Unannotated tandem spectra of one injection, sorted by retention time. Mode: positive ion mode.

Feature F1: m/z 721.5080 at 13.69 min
{"mz": [704.603, 695.449, 575.310, 533.385, 393.364, 316.199, 284.263, 249.115, 227.209, 157.121],
 "intensity": [52, 74, 50, 100, 48, 60, 40, 66, 56, 68]}

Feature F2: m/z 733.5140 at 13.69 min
{"mz": [733.523, 613.900, 588.454, 587.484, 502.713, 495.300, 371.231, 279.153, 265.170, 133.090],
 "intensity": [100, 2, 2, 2, 2, 2, 2, 6, 2, 3]}

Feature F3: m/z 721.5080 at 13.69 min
{"mz": [721.512, 704.587, 609.933, 609.642, 508.383, 497.315, 470.443, 389.782, 283.272, 59.053],
 "intensity": [100, 8, 7, 6, 7, 12, 9, 11, 7, 7]}

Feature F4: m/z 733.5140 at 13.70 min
{"mz": [733.518, 610.373, 587.472, 477.267, 227.200, 213.156, 193.104, 139.154, 125.069, 109.102],
 "intensity": [100, 7, 3, 3, 5, 3, 5, 3, 9, 4]}

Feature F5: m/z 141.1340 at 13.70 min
{"mz": [127.024, 115.058, 100.080, 100.074],
 "intensity": [5, 12, 100, 96]}

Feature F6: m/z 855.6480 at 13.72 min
{"mz": [855.639, 781.472, 742.640, 701.386, 654.344, 632.467, 441.309, 439.215, 229.156],
 "intensity": [100, 3, 3, 3, 3, 3, 3, 3, 3]}

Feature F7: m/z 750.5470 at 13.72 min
{"mz": [731.564, 711.441, 616.116, 523.454, 522.379, 507.357, 447.290, 392.232, 282.152, 210.153],
 "intensity": [36, 100, 36, 79, 51, 53, 44, 37, 44, 39]}

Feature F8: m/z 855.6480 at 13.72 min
{"mz": [855.651, 644.363, 609.298, 443.222, 367.276, 350.270, 306.178, 176.138, 173.153, 151.150],
 "intensity": [100, 4, 3, 3, 3, 4, 8, 3, 4, 5]}

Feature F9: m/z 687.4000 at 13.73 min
{"mz": [687.407, 640.616, 503.326, 370.658, 291.229, 258.181, 255.168, 246.152, 173.116, 157.104],
 "intensity": [100, 12, 11, 11, 15, 12, 9, 12, 16, 12]}

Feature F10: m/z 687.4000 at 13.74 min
{"mz": [672.278, 612.365, 573.424, 503.309, 462.150, 318.088, 149.132, 133.096, 133.089, 131.073],
 "intensity": [44, 44, 44, 100, 40, 68, 42, 74, 40, 40]}

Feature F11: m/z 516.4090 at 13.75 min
{"mz": [516.403, 500.329, 420.236, 369.164, 356.290, 341.281, 327.258, 316.254, 158.087, 135.075],
 "intensity": [53, 29, 31, 31, 35, 49, 100, 29, 28, 31]}

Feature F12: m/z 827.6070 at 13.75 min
{"mz": [783.637, 706.545, 661.434, 661.356, 549.592, 540.460, 426.237, 341.284, 295.117, 255.180],
 "intensity": [64, 67, 78, 97, 58, 72, 83, 100, 81, 100]}

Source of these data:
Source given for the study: cover crops
Study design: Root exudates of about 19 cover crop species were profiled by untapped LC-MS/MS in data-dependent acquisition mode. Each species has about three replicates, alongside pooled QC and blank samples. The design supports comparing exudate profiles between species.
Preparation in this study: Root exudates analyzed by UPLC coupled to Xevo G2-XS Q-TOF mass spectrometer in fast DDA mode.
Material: root exudate
Study: CoverCrop RootExudates LCMS/MS DDA
